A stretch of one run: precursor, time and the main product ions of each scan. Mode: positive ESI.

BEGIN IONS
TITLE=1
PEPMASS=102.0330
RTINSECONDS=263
79.016 53
88.022 100
97.030 88
END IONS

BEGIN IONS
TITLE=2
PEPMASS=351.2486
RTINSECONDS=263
101.063 35
151.092 27
201.148 24
250.090 26
269.097 25
273.031 28
290.099 23
295.036 23
306.130 24
315.064 23
327.076 30
329.099 33
349.189 28
351.249 100
END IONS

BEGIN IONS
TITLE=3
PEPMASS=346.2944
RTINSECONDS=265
106.036 19
142.134 19
150.995 22
199.170 100
200.180 19
219.136 19
233.109 42
241.281 21
248.148 24
251.119 27
253.010 18
301.156 31
303.185 18
341.091 26
END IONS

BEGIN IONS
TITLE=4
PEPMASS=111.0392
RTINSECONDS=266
87.007 100
87.099 18
88.022 75
91.011 11
96.007 28
97.028 40
99.011 45
99.058 10
108.112 10
END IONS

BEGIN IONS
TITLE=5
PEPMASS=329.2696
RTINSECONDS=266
113.092 82
149.057 88
163.057 72
183.029 57
191.035 58
199.169 68
200.180 100
207.070 58
213.147 65
217.034 54
226.896 69
237.186 64
276.154 62
303.226 68
END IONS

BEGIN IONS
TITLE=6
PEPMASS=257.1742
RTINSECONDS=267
83.083 50
95.084 45
107.093 45
109.098 47
149.129 67
159.114 100
183.171 82
195.138 71
197.159 41
201.186 54
217.051 43
239.038 50
241.059 45
241.214 64
END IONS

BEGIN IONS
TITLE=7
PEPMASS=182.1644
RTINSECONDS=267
85.100 58
101.947 37
107.949 63
111.118 48
113.962 81
121.100 50
138.128 100
156.138 42
159.973 38
165.090 41
165.135 91
170.072 54
177.128 46
177.981 38
END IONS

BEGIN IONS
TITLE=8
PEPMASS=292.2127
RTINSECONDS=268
125.030 50
149.093 43
149.134 50
157.049 50
161.061 53
179.071 57
203.086 100
231.156 68
250.182 52
257.173 47
258.190 56
270.014 66
274.215 48
275.270 48
END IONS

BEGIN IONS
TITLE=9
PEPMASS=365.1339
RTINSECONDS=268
135.002 45
168.038 56
209.063 49
229.033 46
250.096 82
261.134 58
286.181 32
309.217 56
323.898 37
329.028 44
347.965 33
363.199 38
363.259 37
365.132 100
END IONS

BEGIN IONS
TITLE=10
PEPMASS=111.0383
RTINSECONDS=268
87.001 68
88.020 15
96.010 48
97.028 56
99.014 100
100.014 72
100.119 11
101.070 33
105.012 62
END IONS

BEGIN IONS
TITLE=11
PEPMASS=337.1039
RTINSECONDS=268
151.093 64
170.999 63
202.162 57
243.104 100
253.086 61
264.199 59
269.933 57
297.070 86
297.109 64
303.140 55
309.913 60
315.990 100
319.278 56
335.223 72
END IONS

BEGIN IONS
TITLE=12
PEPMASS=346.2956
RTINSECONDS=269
86.095 28
113.096 25
199.170 100
200.171 24
217.066 27
221.118 23
223.088 26
231.005 32
241.112 27
276.224 29
285.180 24
327.245 26
328.941 34
344.215 21
END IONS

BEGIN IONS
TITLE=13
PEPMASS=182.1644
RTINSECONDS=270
93.069 45
95.086 38
122.047 49
128.096 55
130.006 37
137.096 41
138.054 51
141.962 100
148.017 44
156.139 38
159.969 44
160.980 44
165.136 36
169.083 37
END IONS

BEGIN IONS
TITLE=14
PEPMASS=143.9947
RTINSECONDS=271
84.963 53
88.020 100
91.030 53
102.030 62
104.003 43
111.037 57
122.021 56
125.987 61
143.998 33
END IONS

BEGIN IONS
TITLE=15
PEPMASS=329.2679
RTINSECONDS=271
137.024 22
160.091 23
190.870 27
199.167 100
200.171 48
226.212 22
231.207 27
258.152 25
266.056 33
267.167 28
271.201 25
296.161 24
327.243 31
327.766 27
END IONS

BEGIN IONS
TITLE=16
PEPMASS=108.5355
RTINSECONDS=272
77.999 94
87.005 100
95.010 90
END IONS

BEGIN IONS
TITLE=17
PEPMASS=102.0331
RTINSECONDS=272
79.019 24
84.958 16
88.022 100
97.027 49
100.031 41
102.034 23
END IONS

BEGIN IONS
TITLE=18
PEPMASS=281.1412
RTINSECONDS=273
79.049 5
81.069 5
85.098 18
93.066 5
95.086 21
96.086 5
101.056 5
109.127 6
111.128 7
137.130 15
155.142 100
156.148 19
157.149 6
182.089 6
END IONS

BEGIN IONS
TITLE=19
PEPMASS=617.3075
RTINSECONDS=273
148.989 30
167.000 6
298.169 7
303.123 100
304.125 17
305.122 8
306.923 7
308.966 8
319.095 8
445.087 6
461.058 9
479.067 6
583.260 19
614.189 6
END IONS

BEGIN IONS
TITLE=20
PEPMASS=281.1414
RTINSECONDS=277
81.068 11
85.063 4
85.100 8
95.084 18
96.087 6
115.961 5
124.858 3
137.130 16
138.154 6
155.104 4
155.143 100
156.145 15
190.085 4
265.217 3
END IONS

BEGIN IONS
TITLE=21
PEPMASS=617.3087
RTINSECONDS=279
148.988 33
161.058 8
303.123 100
304.127 20
306.924 10
308.962 21
310.954 11
334.175 8
339.113 9
355.112 15
373.115 8
463.102 12
583.251 14
600.238 15
END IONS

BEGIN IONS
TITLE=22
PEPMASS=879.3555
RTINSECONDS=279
148.986 14
290.953 13
303.124 100
304.124 12
308.962 32
319.087 21
337.099 13
445.089 27
446.088 14
463.098 35
583.256 12
599.224 62
600.222 18
617.231 25
END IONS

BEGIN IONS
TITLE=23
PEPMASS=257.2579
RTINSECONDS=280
103.050 32
129.020 16
183.169 10
197.128 15
201.182 11
212.198 57
212.231 18
213.199 12
219.215 13
223.055 9
239.149 13
239.177 13
257.259 100
END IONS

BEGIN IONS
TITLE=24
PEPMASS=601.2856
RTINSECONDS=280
95.087 5
148.987 48
150.988 5
164.952 6
290.952 7
303.122 100
304.124 13
305.119 5
308.964 9
325.103 5
355.105 5
445.086 10
463.088 5
599.218 5
END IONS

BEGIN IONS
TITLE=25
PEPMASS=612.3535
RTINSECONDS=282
85.096 12
155.141 19
155.166 12
275.903 9
284.103 13
290.952 8
298.169 100
298.228 13
299.173 28
300.211 8
303.122 9
305.912 9
324.936 9
356.324 9
END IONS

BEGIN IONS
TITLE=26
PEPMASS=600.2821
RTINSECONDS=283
148.988 45
150.983 6
155.141 9
211.102 8
247.121 10
303.032 7
303.122 100
304.128 13
308.965 8
337.100 8
339.096 9
344.148 6
445.086 13
465.094 7
END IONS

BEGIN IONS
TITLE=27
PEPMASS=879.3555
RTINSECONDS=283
290.952 79
303.123 100
308.957 34
319.090 52
337.100 36
355.107 36
445.086 74
463.103 91
583.256 38
599.222 98
600.229 58
600.305 31
601.215 41
619.245 43
END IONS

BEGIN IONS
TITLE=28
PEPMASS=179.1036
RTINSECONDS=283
121.577 5
161.061 46
175.031 41
179.106 100
END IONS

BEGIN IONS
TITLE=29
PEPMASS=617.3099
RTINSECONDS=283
148.986 17
155.141 7
247.118 8
278.186 19
290.954 11
303.122 100
304.129 17
305.120 8
308.960 9
337.103 7
461.047 8
463.096 15
583.260 9
599.222 15
END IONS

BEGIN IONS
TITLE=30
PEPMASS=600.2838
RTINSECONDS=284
107.891 8
148.987 66
166.996 10
298.169 8
303.123 100
304.126 21
304.751 8
305.122 11
308.959 21
355.108 14
356.118 8
463.097 26
464.113 8
583.260 8
END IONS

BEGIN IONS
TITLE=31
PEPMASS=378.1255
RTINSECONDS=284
164.952 12
165.959 11
211.099 13
212.111 13
229.111 45
247.120 36
248.126 12
265.133 23
266.133 11
319.087 11
337.095 58
338.111 11
354.952 12
355.109 100
END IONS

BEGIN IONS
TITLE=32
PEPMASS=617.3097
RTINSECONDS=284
148.988 40
200.976 13
278.190 11
290.949 14
303.124 100
305.117 13
319.092 18
339.176 11
355.110 12
445.120 13
463.099 21
599.219 16
600.229 12
615.222 11
END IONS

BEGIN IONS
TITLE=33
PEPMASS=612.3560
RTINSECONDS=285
164.951 22
298.168 100
299.166 54
300.161 21
305.932 24
308.954 28
315.198 22
354.818 21
355.110 22
460.053 29
461.067 32
479.060 21
578.300 23
599.214 22
END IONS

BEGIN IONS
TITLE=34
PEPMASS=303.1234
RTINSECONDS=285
108.870 10
112.088 9
113.059 12
148.988 100
149.986 9
150.981 9
161.126 8
183.075 9
225.133 8
229.153 8
267.161 9
270.115 9
293.158 8
303.125 30
END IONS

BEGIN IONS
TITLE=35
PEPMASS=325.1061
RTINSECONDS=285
123.085 17
136.076 17
156.141 20
199.165 25
227.061 21
266.141 17
285.284 20
292.253 17
303.281 18
307.265 19
322.808 15
323.122 5
325.105 100
END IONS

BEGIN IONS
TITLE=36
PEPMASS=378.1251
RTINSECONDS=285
113.962 23
211.104 42
232.085 19
245.085 19
252.128 25
319.082 18
337.098 67
337.158 22
338.106 33
340.104 18
355.110 100
355.162 23
371.095 24
374.111 18
END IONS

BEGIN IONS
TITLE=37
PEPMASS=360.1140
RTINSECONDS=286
148.984 36
163.075 42
211.095 49
213.899 37
229.112 37
246.104 44
247.120 100
250.084 60
257.073 40
260.117 40
278.147 42
312.807 42
337.098 56
355.109 72
END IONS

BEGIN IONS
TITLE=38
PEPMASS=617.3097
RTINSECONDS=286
117.099 15
138.136 12
148.988 49
155.141 20
290.945 19
302.752 12
303.123 100
304.128 25
326.971 13
330.963 16
337.246 15
355.106 21
445.085 28
583.253 14
END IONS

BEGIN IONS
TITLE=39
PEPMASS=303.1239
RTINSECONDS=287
81.068 9
113.055 8
148.892 12
148.988 100
149.992 8
150.984 11
227.127 8
237.102 14
256.153 10
267.264 8
278.134 12
285.203 15
287.852 7
303.123 17
END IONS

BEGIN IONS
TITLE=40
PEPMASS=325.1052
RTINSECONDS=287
81.073 12
90.975 9
115.073 11
171.040 10
200.177 9
203.016 11
212.767 10
231.174 11
261.063 10
285.089 10
292.025 9
299.729 12
304.116 9
325.106 100
END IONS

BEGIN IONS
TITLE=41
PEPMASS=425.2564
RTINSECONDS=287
127.112 34
137.136 25
155.142 79
201.072 31
237.102 48
240.071 24
242.110 35
247.228 24
258.078 62
259.086 41
278.125 33
343.156 31
361.169 100
422.252 23
END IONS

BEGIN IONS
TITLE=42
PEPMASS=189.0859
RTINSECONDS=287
87.979 22
131.965 15
133.013 21
147.121 16
149.941 18
162.006 22
165.067 24
167.955 18
170.150 15
171.004 28
189.086 100
END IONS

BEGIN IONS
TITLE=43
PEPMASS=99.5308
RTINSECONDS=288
88.016 79
90.524 100
END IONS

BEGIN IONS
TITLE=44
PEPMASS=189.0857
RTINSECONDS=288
127.113 54
128.114 36
129.932 38
167.062 32
167.953 39
171.134 45
189.088 100
END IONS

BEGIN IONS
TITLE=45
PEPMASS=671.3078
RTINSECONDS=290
240.230 100
242.230 21
249.088 25
291.350 30
343.292 38
344.303 19
345.303 17
365.286 22
366.284 22
415.194 18
415.235 17
559.900 24
580.487 17
633.344 19
END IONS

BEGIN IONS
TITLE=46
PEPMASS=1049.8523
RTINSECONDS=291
240.231 56
299.301 12
308.272 12
362.771 15
365.278 100
366.276 16
367.292 16
533.418 19
534.418 13
707.562 54
708.569 58
709.580 32
1047.671 13
1049.847 26
END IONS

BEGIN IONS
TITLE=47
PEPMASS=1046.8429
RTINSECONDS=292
240.231 100
262.215 34
263.214 26
307.276 40
343.295 25
344.288 38
365.280 41
366.297 46
410.142 25
685.570 22
685.705 31
686.580 24
689.422 32
721.503 28
END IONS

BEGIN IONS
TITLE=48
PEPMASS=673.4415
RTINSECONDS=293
148.986 7
240.230 16
241.236 8
262.213 12
307.269 13
343.297 6
365.126 6
365.276 100
365.342 6
366.277 28
367.285 5
399.106 8
489.093 5
655.290 5
END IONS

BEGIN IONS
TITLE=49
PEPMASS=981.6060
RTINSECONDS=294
183.171 4
240.231 30
241.236 4
262.214 6
306.925 4
307.271 14
343.295 15
344.298 6
365.278 100
366.279 21
489.092 6
671.255 5
673.440 9
674.439 4
END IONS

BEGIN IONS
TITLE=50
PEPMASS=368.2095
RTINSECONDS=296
83.085 80
147.119 60
156.076 45
183.175 100
184.174 75
223.159 44
230.165 54
242.214 47
243.224 55
259.178 47
267.254 71
366.123 69
366.273 41
368.215 65
END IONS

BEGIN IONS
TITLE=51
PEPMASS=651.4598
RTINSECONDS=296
86.871 3
168.102 3
183.175 10
240.231 47
241.235 6
308.961 6
309.175 3
326.199 100
327.201 21
328.202 11
331.156 6
343.296 11
347.124 3
473.117 4
END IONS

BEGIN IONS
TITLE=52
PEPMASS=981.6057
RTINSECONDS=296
183.174 49
306.921 69
331.155 100
332.155 34
353.139 37
365.277 88
366.279 33
399.112 38
473.118 48
489.094 69
507.100 51
671.255 89
672.262 47
672.312 41
END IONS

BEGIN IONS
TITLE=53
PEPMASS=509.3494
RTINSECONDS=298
95.085 16
99.117 5
109.098 8
166.172 4
178.830 4
183.173 100
184.176 16
200.199 5
202.145 4
203.141 5
291.161 9
292.164 5
309.169 4
345.277 4
END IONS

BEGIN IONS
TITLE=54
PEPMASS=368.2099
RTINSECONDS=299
109.100 41
148.988 47
175.136 44
183.173 100
184.179 85
242.208 23
257.143 18
270.096 30
287.986 22
349.126 41
366.136 35
366.213 35
366.247 28
368.209 18
END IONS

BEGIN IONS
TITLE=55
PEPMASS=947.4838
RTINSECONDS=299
148.988 42
149.990 3
166.998 3
326.203 3
331.155 100
332.159 12
333.153 7
639.319 6
640.326 2
657.323 3
END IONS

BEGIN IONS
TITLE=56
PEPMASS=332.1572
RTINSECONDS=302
79.949 2
89.060 3
113.097 3
148.987 100
149.807 2
149.989 9
150.983 10
167.018 2
168.995 2
175.141 2
220.202 3
273.194 3
END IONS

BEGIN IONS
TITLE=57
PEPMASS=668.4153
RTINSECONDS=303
148.993 13
183.173 12
276.990 11
305.912 20
324.940 11
326.200 100
327.197 39
347.138 11
357.801 13
453.107 10
488.109 10
489.097 11
507.104 18
641.303 12
END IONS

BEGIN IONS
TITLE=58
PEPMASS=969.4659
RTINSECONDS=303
276.960 4
331.154 36
332.154 7
333.157 7
353.137 100
354.141 22
355.131 8
366.130 6
640.317 6
656.284 6
657.292 6
661.302 28
662.304 11
664.312 5
END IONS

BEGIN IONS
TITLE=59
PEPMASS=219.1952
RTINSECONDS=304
89.060 29
97.096 26
130.097 27
141.003 29
148.082 19
163.146 26
165.074 20
188.035 31
201.186 81
201.214 26
202.193 30
219.192 100
END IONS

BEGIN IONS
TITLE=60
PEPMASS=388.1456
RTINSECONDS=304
125.094 22
199.170 49
239.131 48
257.142 48
275.152 43
276.152 19
300.818 25
327.194 22
365.128 100
365.285 21
366.131 32
367.119 20
367.145 21
383.140 58
END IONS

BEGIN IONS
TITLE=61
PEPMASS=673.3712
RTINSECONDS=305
95.087 24
148.986 36
149.010 14
183.175 26
240.229 18
257.136 13
331.153 100
332.155 49
347.129 33
366.281 18
399.114 13
489.093 15
507.095 15
671.261 13
END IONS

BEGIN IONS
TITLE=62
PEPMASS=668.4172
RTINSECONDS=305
179.139 11
198.946 12
305.920 13
325.062 11
326.200 100
327.201 16
328.197 12
331.147 10
488.094 14
489.087 13
491.142 13
506.984 10
507.108 12
514.148 12
END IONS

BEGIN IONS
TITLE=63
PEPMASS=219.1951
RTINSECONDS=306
107.068 22
117.088 20
133.061 27
145.114 21
159.940 3
201.188 100
202.187 21
219.193 63
END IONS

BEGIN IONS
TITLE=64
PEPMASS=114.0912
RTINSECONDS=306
96.082 16
114.090 100
END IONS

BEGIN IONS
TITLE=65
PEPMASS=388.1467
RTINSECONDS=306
198.840 18
199.169 61
239.129 39
257.148 27
257.179 22
275.150 91
276.153 23
326.194 33
365.130 100
365.179 20
383.077 21
383.141 44
384.140 36
386.271 18
END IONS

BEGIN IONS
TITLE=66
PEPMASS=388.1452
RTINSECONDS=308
148.989 18
199.170 60
223.144 15
257.142 52
259.178 15
275.149 51
284.284 17
335.208 22
347.167 15
365.130 100
365.391 15
366.134 32
367.155 28
384.142 16
END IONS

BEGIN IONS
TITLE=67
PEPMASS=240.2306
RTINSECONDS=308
85.098 11
109.100 8
163.144 8
182.107 8
183.177 17
183.212 10
201.183 19
219.194 8
223.201 8
240.231 100
END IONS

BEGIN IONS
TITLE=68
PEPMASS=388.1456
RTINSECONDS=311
107.083 19
149.025 20
199.168 63
239.130 71
240.840 23
257.141 55
265.211 21
293.164 35
331.148 18
347.118 22
365.132 100
366.134 19
383.141 46
384.134 28
END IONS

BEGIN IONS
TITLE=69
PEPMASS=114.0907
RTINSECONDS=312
100.643 13
114.091 100
END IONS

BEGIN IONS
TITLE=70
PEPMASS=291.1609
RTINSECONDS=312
95.087 66
109.098 20
161.055 35
183.173 100
227.201 42
272.259 22
291.162 45
END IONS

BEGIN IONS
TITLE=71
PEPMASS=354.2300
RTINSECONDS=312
95.085 26
147.114 53
150.860 38
152.958 24
183.177 100
184.176 35
296.195 24
321.188 22
END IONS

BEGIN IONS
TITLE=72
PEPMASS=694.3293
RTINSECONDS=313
109.098 36
148.986 33
183.171 100
227.195 31
257.150 28
331.156 67
365.129 30
369.141 79
369.199 34
370.135 28
384.189 33
387.228 28
388.226 38
694.335 34
END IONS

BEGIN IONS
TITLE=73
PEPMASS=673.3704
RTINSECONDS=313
148.986 41
277.878 8
305.914 9
306.919 8
307.304 8
324.935 18
331.154 100
332.162 13
347.122 8
473.123 13
489.078 11
507.101 11
655.284 12
656.285 10
END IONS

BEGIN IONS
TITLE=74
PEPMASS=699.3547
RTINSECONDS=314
78.096 12
148.988 65
149.987 17
150.990 11
166.997 22
183.180 11
314.183 13
331.154 100
332.160 12
333.154 11
388.246 11
499.096 10
657.280 11
697.326 15
END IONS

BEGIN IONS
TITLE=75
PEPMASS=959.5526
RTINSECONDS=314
148.988 27
183.171 27
239.130 35
308.964 33
326.198 100
327.199 33
331.155 83
347.121 50
365.131 63
383.139 28
473.114 64
491.128 44
655.286 97
656.285 34
END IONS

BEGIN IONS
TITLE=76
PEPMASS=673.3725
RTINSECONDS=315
95.085 15
133.886 16
148.990 40
183.177 21
241.244 14
305.915 21
308.963 16
331.154 100
332.155 36
347.132 19
365.131 17
381.111 15
383.143 19
655.270 19
END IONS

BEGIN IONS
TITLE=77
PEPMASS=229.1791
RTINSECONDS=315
101.060 35
105.035 58
132.837 46
151.039 100
152.040 49
155.139 49
165.087 59
211.126 35
229.176 85
END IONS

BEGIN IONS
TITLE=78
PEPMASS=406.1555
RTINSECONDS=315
135.101 24
216.946 26
239.129 57
252.081 25
253.158 22
257.140 27
275.155 59
276.152 31
311.261 24
347.124 27
363.077 24
365.131 100
377.132 26
383.138 69
END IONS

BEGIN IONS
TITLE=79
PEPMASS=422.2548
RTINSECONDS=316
89.058 22
114.093 100
123.116 20
183.178 20
197.768 21
207.087 20
231.183 22
250.087 23
271.263 20
316.265 18
365.125 22
387.213 25
402.229 22
404.105 35
END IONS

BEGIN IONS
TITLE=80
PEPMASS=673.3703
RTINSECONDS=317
148.986 32
183.174 16
326.203 20
331.155 100
331.219 12
332.154 20
333.159 13
347.120 10
365.130 11
473.115 9
488.074 9
639.319 17
655.279 13
671.252 10
END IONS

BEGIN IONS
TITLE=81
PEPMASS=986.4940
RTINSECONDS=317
183.174 7
331.155 33
332.159 19
333.151 11
353.135 100
354.139 28
355.132 9
641.291 13
658.343 9
661.305 40
662.305 13
663.298 8
677.269 18
678.266 10
END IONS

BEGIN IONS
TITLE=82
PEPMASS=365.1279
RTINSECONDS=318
173.152 25
212.156 33
230.144 40
233.073 25
239.129 44
257.149 28
258.153 27
274.748 19
275.156 64
293.166 43
311.167 18
347.118 48
363.217 24
365.126 100
END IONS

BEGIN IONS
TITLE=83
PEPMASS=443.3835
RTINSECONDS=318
136.103 37
234.956 42
291.124 50
294.275 39
322.309 37
331.133 100
340.321 55
341.326 53
342.360 37
381.091 57
381.220 34
387.068 34
387.195 47
399.115 95
END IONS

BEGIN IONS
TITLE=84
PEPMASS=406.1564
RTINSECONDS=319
147.042 28
175.015 29
239.131 81
257.139 65
275.150 45
276.154 70
276.187 31
290.143 45
331.133 74
365.129 100
365.198 37
383.141 30
387.192 33
404.181 49
END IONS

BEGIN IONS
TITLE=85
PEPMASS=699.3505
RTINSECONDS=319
148.990 58
151.993 16
290.949 22
306.819 19
308.966 15
310.175 15
328.959 17
331.157 100
332.156 27
333.157 18
369.137 17
375.158 16
655.295 17
657.264 19
END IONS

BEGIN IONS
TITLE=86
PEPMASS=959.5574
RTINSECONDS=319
148.989 33
183.177 24
290.950 50
308.962 40
326.198 99
331.156 100
347.120 24
365.130 68
383.149 26
473.116 79
491.126 65
655.285 81
656.284 43
673.298 32
END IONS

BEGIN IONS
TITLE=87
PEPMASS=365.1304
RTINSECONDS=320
173.069 16
203.095 20
217.118 15
221.115 21
228.164 14
239.130 19
240.140 13
257.143 23
258.152 14
275.153 43
277.143 14
293.157 13
347.125 30
365.134 100
END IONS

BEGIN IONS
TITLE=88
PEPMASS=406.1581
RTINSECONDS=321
97.065 34
239.125 53
259.165 30
273.110 42
275.154 47
276.167 33
347.121 52
365.131 100
366.130 67
367.139 42
368.274 31
383.141 70
383.175 27
399.122 25
END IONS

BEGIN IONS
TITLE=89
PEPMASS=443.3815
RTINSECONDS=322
75.096 31
196.919 30
322.316 40
340.320 43
363.087 39
364.093 40
381.104 30
381.192 29
399.112 100
399.153 29
399.200 29
401.113 29
422.131 35
443.386 58
END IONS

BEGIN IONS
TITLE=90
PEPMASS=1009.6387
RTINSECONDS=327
173.082 4
268.261 15
269.267 10
290.243 11
291.258 3
335.299 10
371.326 12
372.327 4
393.307 100
393.458 4
394.311 14
701.469 8
702.470 4
742.646 4
END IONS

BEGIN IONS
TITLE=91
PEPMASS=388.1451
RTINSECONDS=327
136.020 29
164.957 29
211.204 44
257.142 43
268.265 56
269.261 39
275.155 46
276.184 33
280.196 30
293.168 35
347.119 30
365.130 100
365.170 34
383.146 47
END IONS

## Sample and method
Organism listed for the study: Homo sapiens
Mass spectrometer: maXis
Study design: Personal beauty products brought in by volunteers were analysed by LC-MS/MS to catalogue ingredients that later appear on skin. The products were sampled before the study (T0) and when volunteers returned to their normal routine (weeks 7-9). Each run is one product from one volunteer.
Method: UPLC-Q-TOF maXis positive mode
Material: personal beauty product
Study: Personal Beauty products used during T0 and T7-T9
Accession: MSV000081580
